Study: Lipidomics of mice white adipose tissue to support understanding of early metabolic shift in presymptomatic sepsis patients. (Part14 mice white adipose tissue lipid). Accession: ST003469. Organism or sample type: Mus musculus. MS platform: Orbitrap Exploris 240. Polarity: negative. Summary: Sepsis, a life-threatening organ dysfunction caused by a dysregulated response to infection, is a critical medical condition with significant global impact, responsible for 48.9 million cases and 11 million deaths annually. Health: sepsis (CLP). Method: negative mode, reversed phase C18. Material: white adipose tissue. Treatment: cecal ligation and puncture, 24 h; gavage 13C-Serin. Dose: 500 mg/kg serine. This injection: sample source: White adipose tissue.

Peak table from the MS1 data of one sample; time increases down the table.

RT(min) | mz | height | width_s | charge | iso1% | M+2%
2.48 | 217.866 | 2.9e5 | 41 | - | - | -
2.48 | 229.874 | 2.3e5 | 31 | - | - | -
2.48 | 444.087 | 1.5e5 | 5 | - | - | -
2.50 | 219.845 | 6.9e5 | 30 | - | - | -
2.50 | 215.868 | 4.1e5 | 34 | - | - | -
2.51 | 255.822 | 1.3e5 | 29 | - | - | -
2.52 | 547.092 | 1.7e5 | 4 | 1 | 44 | 24
2.52 | 566.017 | 1.3e5 | 5 | 1 | 38 | 50
2.55 | 204.974 | 1.3e5 | 15 | - | - | -
2.57 | 209.834 | 1.3e5 | 19 | - | - | -
2.58 | 205.840 | 4.0e5 | 19 | - | - | -
2.58 | 207.837 | 3.9e5 | 20 | - | - | -
2.60 | 341.049 | 2.6e5 | 29 | - | - | -
2.61 | 607.060 | 3.5e5 | 4 | 1 | 45 | 34
2.61 | 625.984 | 2.3e5 | 4 | 1 | 52 | 79
2.61 | 615.955 | 1.5e5 | 4 | 1 | 39 | 101
2.63 | 438.140 | 2.9e5 | 4 | - | - | -
2.63 | 440.136 | 1.9e5 | 4 | 1 | 21 | 15
2.63 | 474.116 | 1.5e5 | 4 | 1 | 26 | -
2.65 | 468.150 | 2.0e5 | 4 | 1 | 29 | 66
2.65 | 504.134 | 1.5e5 | 27 | 1 | 38 | -
2.65 | 506.124 | 1.4e5 | 4 | - | - | -
2.69 | 466.090 | 1.4e5 | 5 | 1 | 23 | 90
2.70 | 221.842 | 4.5e5 | 31 | - | - | -
2.70 | 671.099 | 1.5e5 | 7 | - | - | -
2.70 | 502.111 | 1.3e5 | 5 | 1 | 27 | 75
2.72 | 533.292 | 1.4e5 | 5 | 1 | 40 | -
2.74 | 512.166 | 1.4e5 | 29 | - | - | -
2.75 | 501.245 | 2.0e5 | 5 | 1 | 24 | -
2.76 | 635.543 | 6.0e5 | 3 | 1 | 37 | 8
2.76 | 429.244 | 4.2e5 | 5 | 1 | 26 | -
2.76 | 478.110 | 3.9e5 | 5 | 1 | 26 | 9
2.76 | 442.133 | 2.9e5 | 5 | 1 | 26 | -
2.76 | 436.144 | 2.0e5 | 5 | 1 | 24 | -
2.76 | 413.271 | 1.8e5 | 4 | 1 | 23 | -
2.76 | 634.546 | 1.4e5 | 3 | - | - | -
2.77 | 448.168 | 4.3e5 | 5 | 1 | 23 | 27
2.80 | 600.244 | 1.5e5 | 4 | 1 | 35 | 58
2.81 | 670.028 | 1.7e5 | 7 | 1 | 52 | 65
2.81 | 261.892 | 1.6e5 | 28 | - | - | -
